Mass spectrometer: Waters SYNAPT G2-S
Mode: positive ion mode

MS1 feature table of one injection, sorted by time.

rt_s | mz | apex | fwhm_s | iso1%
24 | 711.232 | 6.0e2 | 9 | -
24 | 114.885 | 5.1e2 | 74 | -
26 | 215.218 | 6.0e2 | 19 | -
33 | 693.198 | 7.4e2 | 27 | -
33 | 715.175 | 5.9e2 | 13 | -
35 | 281.048 | 1.3e3 | 82 | -
39 | 836.253 | 5.9e2 | 17 | -
42 | 1128.359 | 1.4e3 | 60 | -
42 | 711.228 | 5.5e2 | 38 | -
46 | 402.415 | 5.2e2 | 19 | -
46 | 731.150 | 4.9e2 | 34 | -
58 | 1058.339 | 6.3e2 | 32 | -
60 | 753.258 | 4.8e2 | 53 | -
60 | 335.123 | 4.7e2 | 29 | -
67 | 388.395 | 6.0e2 | 33 | -
69 | 483.185 | 3.1e3 | 9 | -
69 | 467.210 | 1.7e3 | 9 | -
69 | 368.425 | 5.2e2 | 23 | -
71 | 149.016 | 4.8e2 | 17 | -
73 | 376.260 | 7.2e3 | 6 | -
73 | 434.316 | 3.8e3 | 6 | -
73 | 449.353 | 2.5e3 | 6 | -
73 | 398.243 | 1.5e3 | 6 | 32
73 | 393.288 | 1.4e3 | 6 | -
73 | 557.452 | 1.1e3 | 6 | -
75 | 473.270 | 7.1e3 | 7 | -
75 | 453.172 | 3.6e3 | 7 | -
75 | 415.215 | 3.0e3 | 7 | -
75 | 1131.365 | 8.0e2 | 13 | -
77 | 705.145 | 5.6e2 | 15 | -
77 | 542.571 | 4.6e2 | 11 | -
80 | 130.057 | 4.4e3 | 7 | -
82 | 369.279 | 2.7e3 | 6 | -
82 | 333.057 | 5.3e2 | 31 | -
84 | 179.029 | 1.2e3 | 17 | -
84 | 160.894 | 1.0e3 | 76 | -
84 | 103.948 | 8.7e2 | 10 | -
84 | 144.975 | 7.6e2 | 13 | -
84 | 120.974 | 6.4e2 | 17 | -
84 | 181.026 | 5.8e2 | 13 | -
86 | 835.267 | 2.0e3 | 27 | -
88 | 837.266 | 6.0e2 | 13 | -
90 | 873.298 | 5.5e2 | 25 | -
90 | 853.195 | 5.2e2 | 15 | 69
93 | 906.289 | 4.3e3 | 15 | 79
93 | 980.311 | 3.0e3 | 13 | 89
95 | 752.255 | 2.1e3 | 21 | -
95 | 984.311 | 9.2e2 | 116 | 71
97 | 464.289 | 1.3e6 | 6 | 44
97 | 462.272 | 5.7e5 | 6 | 26
97 | 414.303 | 4.9e5 | 6 | 27
97 | 480.284 | 1.1e5 | 6 | 27
97 | 522.294 | 8.0e4 | 6 | 26
97 | 357.279 | 7.5e4 | 6 | -
97 | 554.264 | 4.9e4 | 6 | -
97 | 432.314 | 2.1e4 | 6 | -
97 | 560.253 | 1.6e4 | 10 | 28
97 | 504.282 | 1.5e4 | 6 | 21
97 | 544.277 | 1.3e4 | 10 | 32
97 | 319.240 | 1.2e4 | 8 | -
97 | 486.270 | 9.0e3 | 6 | 24
97 | 211.142 | 7.9e3 | 6 | -
97 | 1081.570 | 7.9e3 | 6 | -
97 | 500.310 | 5.9e3 | 6 | -
97 | 201.157 | 5.8e3 | 6 | -
97 | 397.272 | 4.7e3 | 6 | -
97 | 413.269 | 4.0e3 | 6 | -
97 | 356.188 | 3.9e3 | 6 | -
97 | 126.014 | 3.7e3 | 10 | -
97 | 328.156 | 3.3e3 | 6 | -
97 | 520.256 | 3.0e3 | 6 | -
97 | 541.269 | 2.6e3 | 17 | -
97 | 177.121 | 2.5e3 | 15 | -
97 | 577.229 | 1.5e3 | 12 | -
97 | 119.078 | 1.5e3 | 6 | -
97 | 545.369 | 1.4e3 | 12 | -
97 | 413.248 | 1.3e3 | 6 | -
97 | 429.243 | 1.1e3 | 15 | -
97 | 578.224 | 1.0e3 | 6 | -
97 | 283.202 | 9.7e2 | 12 | -
100 | 472.308 | 3.4e4 | 10 | 26
100 | 488.283 | 2.3e4 | 10 | 28
100 | 560.272 | 8.9e3 | 14 | 34
100 | 596.323 | 1.1e3 | 10 | -
100 | 415.282 | 1.1e3 | 10 | -
100 | 335.120 | 8.3e2 | 19 | -
100 | 437.267 | 8.2e2 | 12 | -
102 | 203.217 | 3.7e3 | 20 | -
102 | 510.264 | 2.1e3 | 16 | 29
102 | 257.229 | 1.4e3 | 16 | -
102 | 245.229 | 1.4e3 | 20 | -
102 | 596.346 | 1.2e3 | 14 | -
102 | 215.217 | 1.2e3 | 29 | -
102 | 465.265 | 7.0e2 | 14 | -
102 | 171.143 | 6.6e2 | 23 | -
102 | 130.134 | 6.5e2 | 22 | -
105 | 227.218 | 6.8e3 | 20 | 15
105 | 1055.335 | 2.1e3 | 22 | -
105 | 1054.337 | 2.0e3 | 105 | -
105 | 239.218 | 1.8e3 | 25 | -
105 | 99.084 | 1.7e3 | 20 | -
105 | 170.158 | 1.1e3 | 20 | -
105 | 213.201 | 8.6e2 | 22 | -
105 | 255.206 | 7.2e2 | 12 | -
105 | 111.084 | 6.7e2 | 20 | -
107 | 355.263 | 1.3e5 | 9 | 20
107 | 373.274 | 2.8e4 | 21 | -
107 | 447.254 | 1.3e4 | 9 | -
107 | 260.181 | 2.3e3 | 11 | -
107 | 494.291 | 2.0e3 | 16 | 35
107 | 440.339 | 1.3e3 | 13 | -
107 | 245.148 | 1.0e3 | 16 | -
107 | 516.260 | 9.6e2 | 8 | -
107 | 1058.338 | 7.2e2 | 61 | -
109 | 84.073 | 1.1e3 | 42 | -
109 | 181.101 | 5.5e2 | 27 | -
111 | 1129.360 | 1.9e3 | 55 | 85
111 | 578.239 | 8.5e2 | 18 | -
113 | 337.251 | 2.6e4 | 13 | -
113 | 511.289 | 2.5e3 | 23 | -
113 | 320.243 | 2.2e3 | 11 | -
113 | 213.158 | 1.9e3 | 11 | -
113 | 466.321 | 1.6e3 | 11 | 49
113 | 227.174 | 1.1e3 | 16 | -
113 | 293.222 | 9.6e2 | 13 | -
113 | 1025.594 | 9.6e2 | 11 | -
113 | 1071.543 | 9.1e2 | 11 | -
113 | 1048.578 | 8.4e2 | 16 | -
113 | 544.236 | 7.8e2 | 25 | -
113 | 1031.596 | 7.7e2 | 16 | -
113 | 391.285 | 7.2e2 | 18 | -
113 | 394.275 | 6.5e2 | 9 | -
113 | 178.071 | 4.8e2 | 11 | -
115 | 412.287 | 1.4e5 | 13 | 26
115 | 430.298 | 6.6e4 | 13 | 27
115 | 488.304 | 6.0e4 | 13 | 26
115 | 504.279 | 4.3e4 | 16 | 29
115 | 524.377 | 1.6e4 | 13 | 24
115 | 448.309 | 6.7e3 | 13 | 28
115 | 525.379 | 5.0e3 | 18 | 17
115 | 209.126 | 3.3e3 | 16 | 16
115 | 527.265 | 2.3e3 | 23 | 42
115 | 1013.580 | 1.6e3 | 11 | -
115 | 997.600 | 1.4e3 | 11 | 38
115 | 975.620 | 1.1e3 | 13 | 49
115 | 159.111 | 9.1e2 | 13 | -
115 | 553.393 | 8.4e2 | 13 | -
115 | 1064.565 | 7.1e2 | 16 | -
115 | 991.601 | 6.6e2 | 9 | -
115 | 153.063 | 6.0e2 | 18 | -
115 | 1059.333 | 5.9e2 | 46 | -
115 | 181.095 | 5.2e2 | 11 | -
118 | 578.222 | 7.6e2 | 9 | -
118 | 511.382 | 6.8e2 | 13 | -
118 | 370.238 | 5.4e2 | 16 | -
121 | 538.267 | 1.2e4 | 13 | 35
121 | 576.227 | 6.1e3 | 11 | -
121 | 524.297 | 1.8e3 | 11 | -
121 | 1009.615 | 1.4e3 | 13 | -
121 | 1047.567 | 1.3e3 | 13 | -
121 | 520.257 | 1.2e3 | 18 | -
121 | 1097.542 | 9.6e2 | 11 | -
121 | 546.282 | 8.9e2 | 16 | -
121 | 1082.569 | 8.2e2 | 9 | 60
121 | 559.369 | 5.9e2 | 16 | -
121 | 317.248 | 5.9e2 | 9 | -
123 | 818.385 | 7.6e2 | 29 | -
123 | 910.280 | 7.4e2 | 11 | -
123 | 501.288 | 7.2e2 | 41 | -
123 | 512.292 | 5.0e2 | 16 | -
125 | 611.195 | 1.8e3 | 16 | -
125 | 645.234 | 5.4e2 | 13 | -
125 | 753.260 | 5.1e2 | 65 | -
127 | 760.241 | 4.1e3 | 228 | -
127 | 982.311 | 2.3e3 | 175 | 64
127 | 1056.334 | 1.8e3 | 56 | 79
127 | 242.279 | 1.3e3 | 67 | -
127 | 685.180 | 7.2e2 | 25 | -
127 | 618.214 | 5.7e2 | 11 | -
127 | 554.220 | 4.8e2 | 17 | -
127 | 357.068 | 4.6e2 | 91 | -
129 | 514.542 | 1.9e4 | 53 | 38
129 | 751.253 | 4.0e3 | 80 | -
129 | 980.314 | 2.5e3 | 23 | -
129 | 570.608 | 1.1e3 | 49 | -
129 | 669.206 | 8.6e2 | 15 | -
129 | 516.260 | 7.7e2 | 11 | 44
132 | 458.477 | 1.4e4 | 210 | 36
132 | 486.509 | 9.6e3 | 193 | 37
132 | 684.219 | 9.3e3 | 178 | 62
132 | 835.269 | 1.4e3 | 9 | -
132 | 402.410 | 9.9e2 | 25 | -
132 | 489.240 | 5.8e2 | 15 | -
132 | 584.221 | 5.7e2 | 38 | -
132 | 426.326 | 5.0e2 | 25 | -
134 | 214.247 | 2.5e3 | 178 | -
134 | 366.410 | 8.3e2 | 34 | -
134 | 1057.347 | 7.6e2 | 13 | -
134 | 614.193 | 7.2e2 | 40 | -
134 | 128.946 | 5.3e2 | 17 | -
134 | 522.606 | 5.1e2 | 34 | -
136 | 759.243 | 4.8e3 | 251 | -
136 | 687.218 | 2.3e3 | 67 | -
136 | 550.638 | 2.1e3 | 34 | -
136 | 530.537 | 6.0e2 | 29 | -
136 | 332.298 | 4.7e2 | 23 | -
138 | 832.267 | 4.0e3 | 27 | -
138 | 762.240 | 1.0e3 | 52 | -
138 | 460.484 | 1.0e3 | 29 | -
138 | 503.114 | 7.4e2 | 32 | -
138 | 731.154 | 6.2e2 | 15 | 48
138 | 202.174 | 5.8e2 | 27 | -
140 | 268.296 | 3.2e3 | 68 | 23
140 | 158.090 | 4.9e2 | 21 | -
140 | 332.978 | 4.8e2 | 23 | -
140 | 394.443 | 4.8e2 | 29 | -
143 | 332.330 | 5.7e5 | 193 | 21
143 | 360.363 | 1.1e5 | 87 | 24
143 | 610.197 | 7.8e3 | 149 | 62
143 | 326.377 | 2.3e3 | 45 | 34
143 | 1128.360 | 1.9e3 | 57 | -
143 | 388.396 | 1.1e3 | 32 | -
143 | 948.320 | 9.1e2 | 15 | -
143 | 333.030 | 7.8e2 | 7 | -
143 | 947.320 | 7.8e2 | 9 | -
143 | 176.869 | 7.2e2 | 59 | -
143 | 346.345 | 6.4e2 | 21 | -
143 | 705.150 | 5.5e2 | 82 | -
143 | 927.222 | 5.0e2 | 9 | -
143 | 528.522 | 4.9e2 | 51 | -
143 | 571.608 | 4.9e2 | 25 | -
143 | 333.355 | 4.7e2 | 21 | -
143 | 413.269 | 4.6e2 | 15 | -
145 | 139.907 | 1.3e3 | 53 | -
145 | 332.937 | 5.7e2 | 21 | -
147 | 304.297 | 5.4e4 | 65 | 22
147 | 240.264 | 1.6e4 | 63 | 18
149 | 212.231 | 1.8e3 | 42 | -
149 | 1058.329 | 8.8e2 | 25 | -
149 | 488.518 | 6.5e2 | 42 | -
149 | 422.475 | 6.2e2 | 44 | -
151 | 269.096 | 1.6e3 | 175 | -
151 | 910.289 | 7.8e2 | 63 | -
151 | 415.039 | 7.3e2 | 63 | -
151 | 346.310 | 5.5e2 | 21 | -
151 | 376.358 | 5.0e2 | 51 | -
153 | 284.328 | 4.0e3 | 71 | 29
153 | 306.304 | 1.3e3 | 38 | -
153 | 516.252 | 6.4e2 | 34 | -
153 | 332.956 | 5.2e2 | 31 | -
159 | 348.326 | 1.1e3 | 25 | -
159 | 611.239 | 9.3e2 | 32 | -
159 | 332.302 | 4.9e2 | 31 | -
161 | 688.217 | 1.1e3 | 125 | -
163 | 731.156 | 6.6e2 | 23 | -
163 | 181.101 | 5.7e2 | 59 | -
165 | 612.246 | 5.1e2 | 89 | -
167 | 349.329 | 4.7e2 | 17 | -
167 | 763.243 | 4.7e2 | 27 | -
170 | 909.290 | 1.1e3 | 17 | -
170 | 670.210 | 6.3e2 | 40 | -
172 | 209.126 | 1.2e3 | 42 | -
172 | 712.203 | 9.2e2 | 30 | -
172 | 671.203 | 7.7e2 | 63 | -
172 | 524.376 | 7.1e2 | 25 | -
172 | 333.066 | 5.7e2 | 23 | -
174 | 836.264 | 7.8e2 | 88 | -
174 | 586.227 | 4.9e2 | 36 | 61
176 | 337.252 | 7.1e3 | 48 | -
176 | 319.240 | 2.3e3 | 47 | 15
176 | 372.313 | 7.1e2 | 19 | -
176 | 183.109 | 5.1e2 | 31 | -
176 | 213.157 | 4.8e2 | 41 | -
178 | 510.287 | 1.0e4 | 49 | 32
178 | 611.244 | 1.7e3 | 55 | 28
178 | 669.205 | 1.7e3 | 46 | -
178 | 335.340 | 7.5e2 | 126 | -
178 | 660.157 | 7.4e2 | 33 | -
178 | 644.185 | 5.9e2 | 57 | 49
178 | 728.172 | 5.1e2 | 36 | -
178 | 701.163 | 5.1e2 | 21 | -
178 | 658.158 | 5.0e2 | 53 | -
178 | 753.260 | 5.0e2 | 59 | -
178 | 703.154 | 4.8e2 | 40 | -
178 | 628.213 | 4.6e2 | 51 | -
180 | 488.304 | 2.6e4 | 44 | 29
180 | 504.278 | 1.9e4 | 48 | 29
180 | 526.262 | 1.2e4 | 49 | 32
180 | 542.237 | 5.0e3 | 46 | -
180 | 685.181 | 1.6e3 | 38 | 30
180 | 627.219 | 1.5e3 | 36 | 35
180 | 643.191 | 5.4e2 | 44 | -
180 | 991.588 | 5.2e2 | 13 | -
180 | 585.225 | 4.9e2 | 31 | -
180 | 211.140 | 4.8e2 | 30 | -
180 | 1071.544 | 4.8e2 | 27 | -
183 | 412.287 | 4.7e4 | 46 | 25
183 | 430.298 | 2.1e4 | 48 | 29
183 | 448.310 | 1.8e3 | 44 | -
183 | 538.173 | 1.2e3 | 65 | -
183 | 600.198 | 9.0e2 | 38 | 30
183 | 544.236 | 8.8e2 | 40 | -
183 | 227.138 | 7.8e2 | 40 | -
183 | 447.255 | 6.2e2 | 21 | -
183 | 571.611 | 5.2e2 | 27 | -
183 | 466.321 | 4.9e2 | 25 | -
185 | 595.268 | 9.2e2 | 34 | 31
185 | 568.248 | 8.8e2 | 51 | 43
185 | 696.226 | 8.1e2 | 25 | -
185 | 642.185 | 6.8e2 | 74 | -
185 | 562.231 | 5.7e2 | 21 | -
185 | 1132.360 | 5.3e2 | 94 | -
187 | 338.255 | 2.0e3 | 46 | -
187 | 1056.335 | 1.6e3 | 133 | -
187 | 584.224 | 1.4e3 | 51 | -
187 | 671.210 | 6.2e2 | 23 | -
189 | 543.240 | 1.6e3 | 34 | -
189 | 701.155 | 8.1e2 | 32 | -
189 | 1128.369 | 7.1e2 | 40 | -
189 | 653.233 | 6.0e2 | 46 | -
189 | 586.219 | 5.9e2 | 47 | -
189 | 225.156 | 5.7e2 | 57 | -
189 | 997.608 | 4.7e2 | 29 | -
191 | 910.280 | 6.5e2 | 23 | -
191 | 183.107 | 5.3e2 | 43 | -
191 | 415.043 | 4.9e2 | 11 | -
195 | 536.174 | 2.4e3 | 174 | -
195 | 203.217 | 1.1e3 | 133 | -
197 | 551.640 | 7.7e2 | 21 | -
197 | 538.167 | 6.4e2 | 11 | -
197 | 194.111 | 5.0e2 | 34 | -
199 | 1013.585 | 5.5e2 | 36 | -
199 | 731.148 | 5.4e2 | 11 | -
203 | 355.070 | 1.6e3 | 169 | 31
203 | 689.215 | 5.4e2 | 25 | -
203 | 658.166 | 4.8e2 | 25 | -
208 | 1129.379 | 5.5e2 | 9 | -
210 | 669.210 | 8.1e2 | 21 | -
212 | 316.247 | 7.7e2 | 19 | -
212 | 464.293 | 5.3e2 | 13 | -
214 | 763.237 | 5.9e2 | 15 | -
214 | 731.162 | 5.3e2 | 23 | -
214 | 584.225 | 4.8e2 | 24 | -
216 | 516.549 | 9.7e2 | 115 | -
216 | 102.120 | 5.8e2 | 19 | -
216 | 114.885 | 5.0e2 | 34 | -
218 | 332.981 | 5.1e2 | 15 | -
223 | 537.174 | 1.6e3 | 68 | -
225 | 686.218 | 4.5e3 | 171 | -
225 | 833.266 | 3.4e3 | 186 | -
225 | 215.251 | 6.8e2 | 17 | -
227 | 1054.336 | 1.7e3 | 73 | -
227 | 836.265 | 1.1e3 | 60 | -
227 | 551.640 | 7.9e2 | 34 | -
227 | 341.018 | 6.4e2 | 59 | -
227 | 228.224 | 5.2e2 | 34 | -
227 | 335.337 | 5.1e2 | 19 | -
229 | 1130.360 | 1.4e3 | 111 | -
229 | 144.920 | 8.9e2 | 40 | -
229 | 542.573 | 5.7e2 | 17 | -
229 | 711.229 | 5.5e2 | 32 | -
231 | 139.907 | 1.4e3 | 83 | -
231 | 693.199 | 6.1e2 | 61 | -
231 | 282.046 | 5.8e2 | 26 | -
234 | 160.894 | 1.4e3 | 138 | -
236 | 538.173 | 8.5e2 | 85 | -
236 | 516.250 | 6.0e2 | 22 | -
238 | 123.933 | 6.5e2 | 49 | -
240 | 1057.344 | 1.0e3 | 15 | -
240 | 112.888 | 8.8e2 | 70 | -
240 | 527.272 | 5.2e2 | 28 | -
242 | 1129.360 | 1.1e3 | 64 | -
242 | 415.039 | 7.0e2 | 57 | -
242 | 528.269 | 4.9e2 | 40 | -
246 | 731.159 | 5.8e2 | 22 | -
248 | 1128.374 | 5.8e2 | 13 | -
250 | 288.214 | 9.3e2 | 26 | -
254 | 480.282 | 5.6e2 | 21 | -
254 | 422.479 | 5.2e2 | 22 | -
256 | 554.260 | 5.3e2 | 13 | -
256 | 560.272 | 4.8e2 | 11 | 45
259 | 462.271 | 2.0e3 | 17 | 36
259 | 538.288 | 8.7e2 | 13 | -
259 | 501.286 | 4.8e2 | 21 | -
259 | 215.250 | 4.7e2 | 32 | -
261 | 414.294 | 5.7e2 | 15 | -
261 | 341.017 | 5.3e2 | 70 | -
263 | 460.483 | 7.5e2 | 41 | -
269 | 488.515 | 5.3e2 | 66 | -
269 | 448.313 | 4.9e2 | 18 | -
272 | 613.192 | 1.1e3 | 24 | -
272 | 983.316 | 1.0e3 | 43 | -
274 | 752.257 | 1.2e3 | 144 | 30
276 | 761.241 | 2.0e3 | 180 | -
276 | 688.220 | 8.7e2 | 20 | -
276 | 873.295 | 6.1e2 | 26 | -
278 | 472.308 | 1.2e3 | 16 | -
278 | 570.607 | 8.5e2 | 77 | -
280 | 414.302 | 3.7e3 | 15 | 26
280 | 402.412 | 9.3e2 | 41 | -
